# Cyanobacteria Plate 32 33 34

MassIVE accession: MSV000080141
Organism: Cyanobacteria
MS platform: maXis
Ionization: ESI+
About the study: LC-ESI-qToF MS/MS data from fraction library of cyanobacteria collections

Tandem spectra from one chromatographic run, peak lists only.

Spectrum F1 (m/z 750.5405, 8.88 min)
vs [50-100%]: 750.5413. m [4-15%]: 198.0665 / 747.5850 / 748.4656 / 748.5312.

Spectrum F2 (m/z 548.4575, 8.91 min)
vs [50-100%]: 148.1111 / 548.4632. s [15-50%]: 105.0704 / 146.0945 / 178.1223 / 354.3133 / 364.2996 / 383.3402 / 448.3520 / 546.4631. m [4-15%]: 106.0743 / 149.1150 / 252.2683 / 356.3279 / 365.3032 / 384.3404 / 420.3306 / 449.3599.

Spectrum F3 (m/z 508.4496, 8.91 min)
vs [50-100%]: 508.4513. s [15-50%]: 388.3945 / 389.3944. m [4-15%]: 121.0655. w [0-4%]: 506.2979.

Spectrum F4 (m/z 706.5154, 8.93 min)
vs [50-100%]: 706.5149. m [4-15%]: 143.1410 / 195.1380 / 253.2184 / 483.3861 / 702.5639. w [0-4%]: 137.0983 / 163.1088 / 183.1124 / 285.2455 / 685.5387 / 704.4870 / 704.5558.

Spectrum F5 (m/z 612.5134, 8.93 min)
vs [50-100%]: 612.5168. m [4-15%]: 225.1518 / 382.3496 / 393.3317 / 416.3369 / 430.3443 / 444.3615 / 463.2099 / 464.2080 / 486.3815 / 500.4207 / 551.2642 / 576.4939 / 592.5017 / 609.2688 / 609.4853 / 610.5000 / 610.5588.

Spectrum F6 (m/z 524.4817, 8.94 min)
vs [50-100%]: 522.5961 / 524.4814. s [15-50%]: 454.4101. m [4-15%]: 330.3141 / 438.4114 / 522.4717.

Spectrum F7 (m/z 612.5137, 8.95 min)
vs [50-100%]: 612.5125. m [4-15%]: 105.0721 / 224.1437 / 334.2561 / 403.3253 / 413.3673 / 416.3318 / 430.3486 / 445.3651 / 484.3644 / 484.4139 / 486.3702 / 500.4298 / 526.4058 / 550.2534 / 551.2604 / 610.2715 / 610.4995.

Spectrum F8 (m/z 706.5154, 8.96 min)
vs [50-100%]: 706.5159. s [15-50%]: 704.6068. m [4-15%]: 171.1288 / 320.2619 / 704.5662.

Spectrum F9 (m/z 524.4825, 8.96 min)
vs [50-100%]: 522.5974 / 524.4820. m [4-15%]: 439.4020 / 453.2609 / 454.3999 / 521.3659 / 522.4719 / 522.6658.

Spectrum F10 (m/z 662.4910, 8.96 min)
vs [50-100%]: 662.4883. s [15-50%]: 660.5325. m [4-15%]: 500.3914 / 520.4150 / 659.4917 / 659.5441 / 660.4358 / 660.4911.

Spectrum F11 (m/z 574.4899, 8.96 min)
vs [50-100%]: 364.3027 / 476.3851 / 572.4767 / 574.4873. s [15-50%]: 105.0686 / 148.1106 / 224.1430 / 225.1481 / 266.1818 / 390.3162 / 439.3422 / 448.3618 / 461.3995 / 474.3737 / 475.3926 / 488.3902 / 571.5323. m [4-15%]: 365.3051.

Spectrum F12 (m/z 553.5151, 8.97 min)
vs [50-100%]: 550.4982 / 551.5014 / 553.5187. s [15-50%]: 149.1189 / 301.2073 / 337.1098 / 356.3317 / 365.3015 / 370.3483 / 421.3286 / 448.3691 / 449.3593 / 465.4295 / 550.4542 / 551.4719.
